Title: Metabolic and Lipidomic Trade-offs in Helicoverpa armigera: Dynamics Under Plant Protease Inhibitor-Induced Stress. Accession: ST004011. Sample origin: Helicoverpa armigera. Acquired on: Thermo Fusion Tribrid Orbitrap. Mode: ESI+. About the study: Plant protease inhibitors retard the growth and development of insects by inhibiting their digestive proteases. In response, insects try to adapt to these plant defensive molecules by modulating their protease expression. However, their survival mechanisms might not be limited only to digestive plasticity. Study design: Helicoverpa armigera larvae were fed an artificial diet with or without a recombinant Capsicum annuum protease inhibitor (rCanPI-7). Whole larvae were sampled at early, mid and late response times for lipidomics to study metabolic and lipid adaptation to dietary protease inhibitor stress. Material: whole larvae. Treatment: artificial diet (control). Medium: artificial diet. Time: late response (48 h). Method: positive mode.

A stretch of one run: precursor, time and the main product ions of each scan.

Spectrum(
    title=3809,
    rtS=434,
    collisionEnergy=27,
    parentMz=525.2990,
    peak_list=[
    (142.9376, 1.00),
    (148.8353, 0.01),
    (148.8469, 0.02),
    (184.0720, 0.02)
]
)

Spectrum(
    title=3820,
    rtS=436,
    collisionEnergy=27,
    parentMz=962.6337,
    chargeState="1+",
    peak_list=[
    (86.0958, 0.03),
    (98.0091, 0.02),
    (104.8861, 0.02),
    (124.9989, 0.02),
    (131.1205, 0.02),
    (140.0802, 0.02),
    (179.9006, 0.02),
    (184.0720, 1.00),
    (262.0667, 0.02),
    (306.3185, 0.02),
    (332.8368, 0.02),
    (406.9074, 0.02),
    (406.9368, 0.02),
    (480.5547, 0.02),
    (532.0466, 0.02),
    (746.7541, 0.02),
    (782.5609, 0.02),
    (800.5778, 0.03)
]
)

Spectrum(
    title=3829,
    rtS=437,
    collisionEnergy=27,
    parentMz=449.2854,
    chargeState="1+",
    peak_list=[
    (90.9762, 0.40),
    (329.2399, 0.03),
    (381.2946, 1.00),
    (403.2752, 0.02)
]
)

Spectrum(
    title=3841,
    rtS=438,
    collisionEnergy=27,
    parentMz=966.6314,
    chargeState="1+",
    peak_list=[
    (92.8870, 0.02),
    (102.9492, 0.02),
    (138.8194, 0.03),
    (140.9394, 0.03),
    (148.8216, 0.04),
    (148.8314, 0.05),
    (148.8420, 0.06),
    (148.8540, 0.04),
    (148.8645, 0.03),
    (160.8624, 0.03),
    (203.1046, 0.05),
    (259.1672, 1.00),
    (284.1308, 0.03),
    (667.5892, 0.03),
    (718.0018, 0.03)
]
)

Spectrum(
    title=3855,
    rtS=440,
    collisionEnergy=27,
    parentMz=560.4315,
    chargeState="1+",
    peak_list=[
    (81.0694, 0.79),
    (93.0692, 0.41),
    (95.0850, 0.72),
    (105.0691, 0.45),
    (107.0849, 0.80),
    (109.1006, 0.81),
    (119.0847, 0.56),
    (121.1005, 0.74),
    (123.1163, 0.50),
    (133.1003, 0.43),
    (135.1162, 0.72),
    (147.1156, 0.74),
    (149.1317, 0.51),
    (159.1158, 0.43),
    (161.1313, 0.44),
    (173.1310, 0.40),
    (175.1468, 0.38),
    (560.4341, 1.00)
]
)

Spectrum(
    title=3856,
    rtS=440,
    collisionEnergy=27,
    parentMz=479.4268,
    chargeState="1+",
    peak_list=[
    (75.0645, 0.01),
    (123.0235, 0.01),
    (130.0484, 0.01),
    (158.9630, 0.01),
    (176.2090, 0.01),
    (200.1994, 0.49),
    (201.2029, 0.38),
    (228.2304, 0.03),
    (229.2338, 0.02),
    (306.7337, 0.01),
    (411.7152, 0.01),
    (446.8318, 0.01),
    (479.4230, 1.00)
]
)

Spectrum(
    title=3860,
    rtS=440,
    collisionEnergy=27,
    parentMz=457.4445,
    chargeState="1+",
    peak_list=[
    (88.0752, 0.01),
    (102.0908, 0.01),
    (200.1995, 0.25),
    (201.2029, 0.18),
    (218.2101, 0.01),
    (219.2136, 0.01),
    (228.2306, 0.01),
    (229.2341, 0.01),
    (255.2299, 0.01),
    (256.2335, 0.01),
    (283.2610, 0.13),
    (284.2644, 0.23),
    (457.4412, 1.00)
]
)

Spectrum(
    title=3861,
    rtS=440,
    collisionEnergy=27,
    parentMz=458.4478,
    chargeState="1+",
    peak_list=[
    (88.0752, 0.01),
    (200.1994, 0.15),
    (201.2029, 0.18),
    (202.2061, 0.07),
    (219.2137, 0.01),
    (228.2300, 0.01),
    (229.2336, 0.01),
    (230.2365, 0.01),
    (256.2332, 0.01),
    (257.2363, 0.01),
    (283.2608, 0.06),
    (284.2643, 0.15),
    (285.2674, 0.14),
    (458.4442, 1.00)
]
)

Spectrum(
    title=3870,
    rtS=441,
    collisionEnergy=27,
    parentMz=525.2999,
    peak_list=[
    (142.9375, 1.00),
    (184.0723, 0.04),
    (194.9028, 0.02),
    (261.0032, 0.02),
    (327.2258, 0.04),
    (366.3784, 0.02),
    (386.8843, 0.01),
    (402.4312, 0.02),
    (408.0300, 0.01),
    (427.2277, 0.02),
    (457.1833, 0.03),
    (460.2805, 0.01),
    (506.0740, 0.02)
]
)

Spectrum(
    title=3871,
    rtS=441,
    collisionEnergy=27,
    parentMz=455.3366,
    peak_list=[
    (132.1647, 0.01),
    (139.8408, 0.01),
    (226.2511, 0.04),
    (256.2611, 0.03),
    (283.2605, 0.01),
    (334.2833, 0.01),
    (455.3309, 1.00)
]
)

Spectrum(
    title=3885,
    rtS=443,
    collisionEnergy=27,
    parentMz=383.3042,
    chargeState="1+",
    peak_list=[
    (77.0170, 0.06),
    (81.0692, 0.11),
    (95.0848, 0.11),
    (109.1003, 0.18),
    (116.0698, 0.08),
    (121.0999, 0.07),
    (149.1312, 0.07),
    (185.0827, 0.07),
    (336.8816, 0.08),
    (381.0035, 0.08),
    (383.3012, 1.00)
]
)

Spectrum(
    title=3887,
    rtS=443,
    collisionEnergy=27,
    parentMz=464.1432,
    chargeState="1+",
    peak_list=[
    (91.0569, 0.12),
    (93.0534, 0.02),
    (149.0439, 0.09),
    (151.0401, 0.03),
    (167.0543, 0.09),
    (169.0508, 0.03),
    (225.0408, 0.03),
    (227.0383, 0.01),
    (326.9818, 0.02),
    (341.0145, 0.03),
    (342.0146, 0.03),
    (343.0126, 0.19),
    (344.9931, 0.05),
    (359.0254, 0.20),
    (360.0259, 0.18),
    (361.0229, 1.00),
    (431.0830, 0.23),
    (447.1147, 0.03)
]
)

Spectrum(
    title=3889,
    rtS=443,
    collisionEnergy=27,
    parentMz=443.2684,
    peak_list=[
    (130.8776, 0.01),
    (148.8375, 0.03),
    (148.8509, 0.02),
    (148.8577, 0.02),
    (148.8705, 0.02),
    (149.0117, 0.01),
    (239.8331, 0.02),
    (323.2232, 0.43),
    (330.8343, 0.01),
    (339.3750, 0.01),
    (341.2335, 1.00),
    (359.2443, 0.16),
    (364.2507, 0.02),
    (383.2790, 0.01),
    (397.2601, 0.09),
    (439.7143, 0.01),
    (443.2674, 0.07)
]
)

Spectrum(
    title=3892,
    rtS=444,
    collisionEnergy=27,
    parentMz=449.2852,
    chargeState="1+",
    peak_list=[
    (90.9761, 0.39),
    (329.2401, 0.04),
    (381.2946, 1.00),
    (403.2768, 0.02)
]
)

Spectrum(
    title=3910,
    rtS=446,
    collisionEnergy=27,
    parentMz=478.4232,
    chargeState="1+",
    peak_list=[
    (124.0925, 0.01),
    (192.0818, 0.01),
    (200.1994, 0.85),
    (228.2306, 0.09),
    (256.2617, 0.02),
    (337.2708, 0.05),
    (394.2509, 0.01),
    (402.9769, 0.01),
    (478.4196, 1.00)
]
)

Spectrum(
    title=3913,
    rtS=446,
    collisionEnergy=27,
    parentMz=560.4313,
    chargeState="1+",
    peak_list=[
    (81.0692, 0.67),
    (93.0691, 0.56),
    (95.0850, 1.00),
    (105.0691, 0.56),
    (107.0846, 0.64),
    (109.1003, 0.78),
    (119.0845, 0.79),
    (121.1002, 0.65),
    (123.1157, 0.46),
    (133.1001, 0.64),
    (135.1158, 0.54),
    (145.1002, 0.47),
    (147.1157, 0.94),
    (149.1312, 0.63),
    (159.1158, 0.57),
    (161.1310, 0.74),
    (163.1470, 0.46),
    (560.4342, 0.87)
]
)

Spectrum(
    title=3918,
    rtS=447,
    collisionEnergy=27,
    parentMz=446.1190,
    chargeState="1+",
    peak_list=[
    (91.0569, 0.28),
    (92.0562, 0.03),
    (133.0850, 0.03),
    (149.0438, 0.14),
    (150.0427, 0.06),
    (164.8364, 0.03),
    (167.0540, 0.17),
    (168.0535, 0.04),
    (225.0414, 0.04),
    (226.0412, 0.05),
    (325.9837, 0.06),
    (341.0152, 0.03),
    (342.0159, 0.18),
    (343.9944, 0.09),
    (359.0256, 0.32),
    (360.0263, 1.00),
    (386.1313, 0.04),
    (430.0869, 0.04)
]
)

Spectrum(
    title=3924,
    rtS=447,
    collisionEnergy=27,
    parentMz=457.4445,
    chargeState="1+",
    peak_list=[
    (88.0753, 0.01),
    (102.0908, 0.01),
    (200.1994, 0.24),
    (201.2029, 0.17),
    (218.2099, 0.01),
    (219.2133, 0.01),
    (228.2305, 0.02),
    (229.2341, 0.02),
    (255.2299, 0.01),
    (256.2334, 0.02),
    (283.2610, 0.13),
    (284.2644, 0.22),
    (401.2215, 0.01),
    (457.4411, 1.00)
]
)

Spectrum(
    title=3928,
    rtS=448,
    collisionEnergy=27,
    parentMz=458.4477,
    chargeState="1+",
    peak_list=[
    (103.1220, 0.01),
    (172.9037, 0.01),
    (200.1994, 0.15),
    (201.2029, 0.17),
    (202.2060, 0.06),
    (216.7702, 0.01),
    (219.2136, 0.01),
    (228.2302, 0.01),
    (229.2336, 0.02),
    (255.2296, 0.01),
    (256.2346, 0.01),
    (257.2361, 0.01),
    (283.2610, 0.05),
    (284.2642, 0.15),
    (285.2677, 0.16),
    (402.2245, 0.01),
    (408.2826, 0.01),
    (458.4442, 1.00)
]
)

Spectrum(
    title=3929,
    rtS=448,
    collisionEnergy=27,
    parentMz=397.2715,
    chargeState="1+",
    peak_list=[
    (86.0358, 0.72),
    (86.0959, 0.79),
    (112.0521, 0.80),
    (179.8536, 0.80),
    (380.3848, 1.00)
]
)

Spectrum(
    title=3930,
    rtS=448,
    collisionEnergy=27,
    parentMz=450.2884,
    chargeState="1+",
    peak_list=[
    (90.9761, 0.44),
    (96.9553, 0.03),
    (121.1637, 0.03),
    (125.9599, 0.03),
    (164.1170, 0.03),
    (225.8748, 0.03),
    (233.0031, 0.04),
    (237.8411, 0.03),
    (321.2977, 0.03),
    (341.3034, 0.14),
    (358.8874, 0.03),
    (382.2982, 1.00),
    (405.6607, 0.03),
    (405.6953, 0.04)
]
)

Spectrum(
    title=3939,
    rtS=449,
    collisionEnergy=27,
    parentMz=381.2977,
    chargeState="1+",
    peak_list=[
    (173.5001, 0.02),
    (381.2947, 1.00)
]
)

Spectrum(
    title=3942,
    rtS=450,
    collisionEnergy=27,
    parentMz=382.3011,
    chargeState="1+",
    peak_list=[
    (81.0694, 0.02),
    (116.0698, 0.06),
    (162.1274, 0.01),
    (382.2982, 1.00)
]
)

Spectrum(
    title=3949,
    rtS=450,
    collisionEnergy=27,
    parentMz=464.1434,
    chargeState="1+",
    peak_list=[
    (91.0569, 0.12),
    (93.0535, 0.02),
    (124.9984, 0.02),
    (149.0438, 0.08),
    (151.0402, 0.04),
    (167.0542, 0.09),
    (169.0507, 0.03),
    (184.0715, 0.02),
    (223.0615, 0.02),
    (225.0411, 0.02),
    (326.9820, 0.02),
    (341.0151, 0.02),
    (343.0125, 0.19),
    (344.9922, 0.02),
    (359.0257, 0.17),
    (360.0257, 0.14),
    (361.0232, 1.00),
    (431.0836, 0.20)
]
)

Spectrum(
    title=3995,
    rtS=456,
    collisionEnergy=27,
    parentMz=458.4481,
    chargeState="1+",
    peak_list=[
    (93.9361, 0.01),
    (119.0673, 0.01),
    (135.1167, 0.01),
    (165.1183, 0.01),
    (200.1991, 0.14),
    (201.2029, 0.18),
    (202.2059, 0.07),
    (229.2335, 0.03),
    (230.2375, 0.01),
    (247.7467, 0.01),
    (256.2330, 0.02),
    (283.2609, 0.07),
    (284.2643, 0.15),
    (285.2676, 0.15),
    (337.8667, 0.01),
    (378.7749, 0.01),
    (406.4729, 0.01),
    (458.4439, 1.00)
]
)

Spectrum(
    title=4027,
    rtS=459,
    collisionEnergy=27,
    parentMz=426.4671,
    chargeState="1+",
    peak_list=[
    (173.5032, 0.02),
    (230.2457, 0.01),
    (426.4636, 1.00)
]
)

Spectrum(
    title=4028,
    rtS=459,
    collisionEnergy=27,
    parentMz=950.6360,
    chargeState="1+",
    peak_list=[
    (167.9087, 0.01),
    (193.9860, 0.01),
    (203.1046, 0.04),
    (218.9933, 0.01),
    (259.1671, 1.00),
    (281.9816, 0.01),
    (326.9194, 0.02),
    (331.7003, 0.01),
    (338.2745, 0.02),
    (406.3894, 0.01),
    (406.4261, 0.01),
    (406.4612, 0.01),
    (406.4899, 0.02),
    (426.9956, 0.01),
    (469.2171, 0.03),
    (471.2378, 0.02),
    (531.9534, 0.01),
    (648.6150, 0.01)
]
)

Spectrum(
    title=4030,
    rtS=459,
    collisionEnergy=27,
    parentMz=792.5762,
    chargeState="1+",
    peak_list=[
    (86.0958, 0.01),
    (92.9447, 0.01),
    (125.8918, 0.01),
    (184.0719, 1.00),
    (346.7355, 0.01),
    (409.3537, 0.01),
    (409.3929, 0.02),
    (497.3459, 0.01),
    (609.4470, 0.05),
    (792.5695, 0.04)
]
)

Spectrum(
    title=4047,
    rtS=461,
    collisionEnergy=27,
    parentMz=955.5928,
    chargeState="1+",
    peak_list=[
    (139.9973, 0.06),
    (164.9192, 0.37),
    (186.0793, 0.06),
    (188.9197, 0.07),
    (250.9477, 0.07),
    (256.7319, 0.07),
    (408.6533, 0.09),
    (408.6844, 0.11),
    (758.1628, 0.07),
    (955.5836, 1.00)
]
)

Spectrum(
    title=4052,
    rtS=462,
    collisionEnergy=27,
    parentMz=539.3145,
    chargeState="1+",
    peak_list=[
    (142.9376, 1.00),
    (539.3112, 0.01)
]
)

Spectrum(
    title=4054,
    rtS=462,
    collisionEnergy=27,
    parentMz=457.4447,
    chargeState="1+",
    peak_list=[
    (88.0751, 0.01),
    (102.0906, 0.01),
    (200.1994, 0.23),
    (201.2028, 0.17),
    (218.2097, 0.01),
    (219.2137, 0.01),
    (228.2304, 0.02),
    (229.2342, 0.02),
    (255.2300, 0.01),
    (256.2331, 0.02),
    (256.2618, 0.01),
    (283.2609, 0.13),
    (284.2643, 0.21),
    (334.3170, 0.01),
    (352.3255, 0.01),
    (401.2208, 0.01),
    (457.4410, 1.00)
]
)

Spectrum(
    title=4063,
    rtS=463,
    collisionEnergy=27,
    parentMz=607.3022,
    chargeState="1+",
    peak_list=[
    (142.9375, 0.14),
    (164.9193, 1.00),
    (539.3095, 0.02)
]
)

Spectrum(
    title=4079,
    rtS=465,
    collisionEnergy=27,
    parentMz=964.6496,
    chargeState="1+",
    peak_list=[
    (86.0958, 0.04),
    (124.9986, 0.03),
    (184.0720, 1.00),
    (229.8047, 0.02),
    (802.5922, 0.05),
    (882.8201, 0.02)
]
)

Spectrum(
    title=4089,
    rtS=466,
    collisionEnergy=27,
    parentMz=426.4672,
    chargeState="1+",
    peak_list=[
    (173.5024, 0.05),
    (230.2461, 0.01),
    (426.4637, 1.00)
]
)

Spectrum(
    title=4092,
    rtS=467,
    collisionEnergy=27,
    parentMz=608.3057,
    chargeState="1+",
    peak_list=[
    (89.0590, 0.02),
    (95.0851, 0.01),
    (109.1006, 0.01),
    (119.0847, 0.01),
    (133.0848, 0.02),
    (135.1158, 0.01),
    (142.9375, 0.16),
    (164.9193, 1.00),
    (165.9186, 0.02),
    (195.1367, 0.02),
    (225.9060, 0.01),
    (277.2149, 0.02),
    (279.2296, 0.03),
    (338.3397, 0.03),
    (352.7711, 0.01),
    (371.6760, 0.01),
    (406.1146, 0.01),
    (540.3139, 0.03)
]
)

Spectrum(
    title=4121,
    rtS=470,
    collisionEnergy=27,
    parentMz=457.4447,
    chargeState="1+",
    peak_list=[
    (111.1164, 0.01),
    (167.1509, 0.01),
    (185.0384, 0.01),
    (200.1994, 0.24),
    (201.2028, 0.17),
    (218.2102, 0.01),
    (219.2127, 0.01),
    (228.2308, 0.03),
    (229.2339, 0.02),
    (255.2302, 0.01),
    (256.2336, 0.03),
    (283.2609, 0.13),
    (284.2643, 0.23),
    (286.0573, 0.01),
    (313.8761, 0.01),
    (334.3164, 0.01),
    (401.2198, 0.01),
    (457.4410, 1.00)
]
)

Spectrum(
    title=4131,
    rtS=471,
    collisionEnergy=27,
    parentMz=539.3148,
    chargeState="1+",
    peak_list=[
    (142.9375, 1.00),
    (160.9478, 0.01)
]
)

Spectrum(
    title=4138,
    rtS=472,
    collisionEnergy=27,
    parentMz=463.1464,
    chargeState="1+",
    peak_list=[
    (91.0568, 0.13),
    (92.0564, 0.01),
    (92.0600, 0.01),
    (149.0437, 0.10),
    (150.0434, 0.02),
    (167.0541, 0.10),
    (168.0532, 0.04),
    (223.0616, 0.02),
    (224.0629, 0.01),
    (225.0414, 0.03),
    (226.0420, 0.02),
    (341.0148, 0.07),
    (342.0157, 0.18),
    (343.9954, 0.04),
    (359.0256, 0.38),
    (360.0259, 1.00),
    (430.0857, 0.25),
    (446.1165, 0.02)
]
)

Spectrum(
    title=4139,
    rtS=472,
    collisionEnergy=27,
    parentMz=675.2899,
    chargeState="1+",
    peak_list=[
    (92.1272, 0.01),
    (142.9376, 0.21),
    (164.9193, 1.00),
    (232.9061, 0.71),
    (408.7130, 0.01),
    (437.0594, 0.01),
    (510.1536, 0.01),
    (539.3111, 0.04),
    (551.3029, 0.03),
    (629.0753, 0.01)
]
)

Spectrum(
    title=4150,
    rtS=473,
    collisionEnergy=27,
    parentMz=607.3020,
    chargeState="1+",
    peak_list=[
    (142.9376, 0.14),
    (164.9193, 1.00),
    (173.4988, 0.02),
    (539.3096, 0.02)
]
)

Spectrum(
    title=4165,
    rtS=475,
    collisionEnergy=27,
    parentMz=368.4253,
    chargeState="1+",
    peak_list=[
    (173.5020, 0.04),
    (368.4221, 1.00)
]
)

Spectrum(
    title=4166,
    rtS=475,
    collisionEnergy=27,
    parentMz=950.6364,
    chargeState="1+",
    peak_list=[
    (203.1052, 0.04),
    (259.1672, 1.00),
    (415.1717, 0.02),
    (469.2198, 0.01),
    (527.2989, 0.01)
]
)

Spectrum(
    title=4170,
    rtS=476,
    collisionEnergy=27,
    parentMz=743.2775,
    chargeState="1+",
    peak_list=[
    (142.9375, 0.10),
    (164.9193, 0.84),
    (200.1477, 0.02),
    (217.8135, 0.02),
    (232.9062, 1.00),
    (235.7365, 0.02),
    (266.2311, 0.02),
    (300.8932, 0.09),
    (430.7440, 0.02),
    (465.2778, 0.06),
    (539.3076, 0.04)
]
)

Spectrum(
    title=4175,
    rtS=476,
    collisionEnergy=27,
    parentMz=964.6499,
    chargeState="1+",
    peak_list=[
    (86.0958, 0.03),
    (100.0526, 0.02),
    (184.0720, 1.00),
    (211.9158, 0.03),
    (243.8368, 0.02),
    (244.7425, 0.02),
    (379.2708, 0.02),
    (406.6680, 0.03),
    (437.1044, 0.02),
    (449.6786, 0.03),
    (535.7881, 0.03),
    (558.5355, 0.02),
    (576.0905, 0.02),
    (630.2841, 0.02),
    (802.5944, 0.06),
    (831.0524, 0.02),
    (893.6909, 0.02),
    (936.5798, 0.02)
]
)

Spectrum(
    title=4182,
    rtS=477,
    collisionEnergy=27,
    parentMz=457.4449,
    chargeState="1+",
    peak_list=[
    (116.0164, 0.01),
    (149.1976, 0.01),
    (200.1993, 0.22),
    (201.2026, 0.16),
    (228.2304, 0.03),
    (229.2334, 0.03),
    (239.7917, 0.01),
    (255.2300, 0.02),
    (256.2325, 0.02),
    (283.2607, 0.13),
    (284.2642, 0.23),
    (406.7555, 0.01),
    (457.4408, 1.00)
]
)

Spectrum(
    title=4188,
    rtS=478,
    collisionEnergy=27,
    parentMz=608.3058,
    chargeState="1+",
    peak_list=[
    (81.0692, 0.02),
    (95.0847, 0.03),
    (123.1159, 0.02),
    (133.0850, 0.04),
    (135.1159, 0.02),
    (142.9375, 0.15),
    (161.1317, 0.02),
    (164.9193, 1.00),
    (165.9187, 0.02),
    (173.1308, 0.01),
    (275.1991, 0.03),
    (277.2143, 0.04),
    (279.2302, 0.03),
    (293.2091, 0.08),
    (295.2247, 0.02),
    (309.2772, 0.02),
    (406.1195, 0.02),
    (406.2107, 0.02)
]
)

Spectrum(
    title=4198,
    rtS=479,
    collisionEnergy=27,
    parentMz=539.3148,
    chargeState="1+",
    peak_list=[
    (104.1065, 0.01),
    (142.9375, 1.00),
    (173.5001, 0.01)
]
)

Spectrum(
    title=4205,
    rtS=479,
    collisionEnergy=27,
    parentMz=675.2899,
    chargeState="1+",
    peak_list=[
    (142.9376, 0.21),
    (149.9480, 0.01),
    (164.9193, 1.00),
    (184.0717, 0.01),
    (232.9061, 0.78),
    (282.9241, 0.01),
    (328.1285, 0.01),
    (403.3774, 0.01),
    (407.2933, 0.01),
    (420.1006, 0.01),
    (439.6663, 0.01),
    (524.7099, 0.01),
    (539.3094, 0.03),
    (551.3027, 0.04)
]
)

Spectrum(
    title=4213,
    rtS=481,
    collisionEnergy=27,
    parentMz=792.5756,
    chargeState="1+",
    peak_list=[
    (86.0960, 0.02),
    (124.9988, 0.01),
    (184.0719, 1.00),
    (792.5689, 0.05)
]
)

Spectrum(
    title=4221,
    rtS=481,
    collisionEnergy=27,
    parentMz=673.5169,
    peak_list=[
    (89.0589, 0.02),
    (121.0379, 0.01),
    (133.0850, 0.01),
    (150.1087, 0.01),
    (184.0720, 0.01),
    (211.8564, 0.01),
    (277.1389, 0.02),
    (318.8944, 0.01),
    (328.8251, 0.01),
    (414.4095, 0.01),
    (447.2409, 0.01),
    (510.8029, 0.01),
    (673.5118, 1.00)
]
)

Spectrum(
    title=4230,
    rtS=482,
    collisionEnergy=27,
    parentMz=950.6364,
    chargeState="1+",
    peak_list=[
    (88.8637, 0.01),
    (201.2463, 0.01),
    (203.1055, 0.05),
    (259.1672, 1.00),
    (259.1899, 0.02),
    (267.1203, 0.01),
    (408.6689, 0.01),
    (415.1703, 0.01),
    (439.2714, 0.01),
    (471.2336, 0.01),
    (527.2973, 0.01),
    (666.2753, 0.01)
]
)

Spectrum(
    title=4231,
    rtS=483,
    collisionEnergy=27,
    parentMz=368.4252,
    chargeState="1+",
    peak_list=[
    (368.4221, 1.00)
]
)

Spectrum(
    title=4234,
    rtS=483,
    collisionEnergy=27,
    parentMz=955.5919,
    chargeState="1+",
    peak_list=[
    (77.9280, 0.05),
    (132.9315, 0.04),
    (164.9192, 0.08),
    (234.8686, 0.04),
    (382.1456, 0.04),
    (424.0461, 0.04),
    (455.6847, 0.04),
    (835.5276, 0.06),
    (955.5844, 1.00)
]
)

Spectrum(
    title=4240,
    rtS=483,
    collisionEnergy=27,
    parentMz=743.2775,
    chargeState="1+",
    peak_list=[
    (94.0589, 0.02),
    (142.9377, 0.10),
    (164.9193, 0.77),
    (168.1390, 0.02),
    (184.0722, 0.04),
    (196.8651, 0.02),
    (208.9625, 0.02),
    (212.2560, 0.02),
    (221.7809, 0.02),
    (229.7845, 0.02),
    (232.9061, 1.00),
    (300.8931, 0.08),
    (408.2781, 0.03),
    (408.3060, 0.03),
    (465.2780, 0.07),
    (539.3082, 0.04),
    (638.9458, 0.02)
]
)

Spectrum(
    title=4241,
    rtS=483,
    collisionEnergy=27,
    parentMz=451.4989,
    peak_list=[
    (148.8252, 0.01),
    (148.8372, 0.01),
    (148.8487, 0.01),
    (148.8581, 0.01),
    (315.1935, 0.01),
    (451.4952, 1.00)
]
)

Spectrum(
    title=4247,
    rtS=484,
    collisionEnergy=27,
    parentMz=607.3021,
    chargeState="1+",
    peak_list=[
    (142.9375, 0.15),
    (164.9192, 1.00),
    (173.4986, 0.02),
    (539.3112, 0.02)
]
)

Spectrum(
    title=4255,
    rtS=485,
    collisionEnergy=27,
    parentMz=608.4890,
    peak_list=[
    (81.0692, 0.03),
    (95.0849, 0.04),
    (109.1006, 0.03),
    (123.1160, 0.03),
    (125.0951, 0.02),
    (133.0851, 0.02),
    (133.1001, 0.02),
    (142.9375, 0.15),
    (151.1105, 0.02),
    (159.1160, 0.02),
    (164.9193, 1.00),
    (165.9184, 0.02),
    (189.1109, 0.03),
    (275.1989, 0.03),
    (277.2140, 0.06),
    (279.2294, 0.05),
    (293.2087, 0.12),
    (540.3336, 0.02)
]
)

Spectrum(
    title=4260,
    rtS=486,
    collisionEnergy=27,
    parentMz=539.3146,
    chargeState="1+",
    peak_list=[
    (104.1063, 0.02),
    (142.9375, 1.00),
    (173.5041, 0.01)
]
)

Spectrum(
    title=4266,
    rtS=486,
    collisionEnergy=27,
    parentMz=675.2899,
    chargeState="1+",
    peak_list=[
    (142.9375, 0.24),
    (144.8596, 0.02),
    (164.9193, 1.00),
    (184.0722, 0.11),
    (232.9061, 0.68),
    (277.9226, 0.02),
    (278.1700, 0.01),
    (537.0412, 0.01),
    (539.3113, 0.03),
    (551.3065, 0.02)
]
)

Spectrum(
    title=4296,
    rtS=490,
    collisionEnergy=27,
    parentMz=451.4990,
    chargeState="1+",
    peak_list=[
    (84.0862, 0.01),
    (88.0512, 0.01),
    (169.1686, 0.01),
    (183.9165, 0.01),
    (185.1954, 0.01),
    (367.4525, 0.01),
    (385.0253, 0.01),
    (405.9775, 0.01),
    (406.0067, 0.01),
    (451.4951, 1.00)
]
)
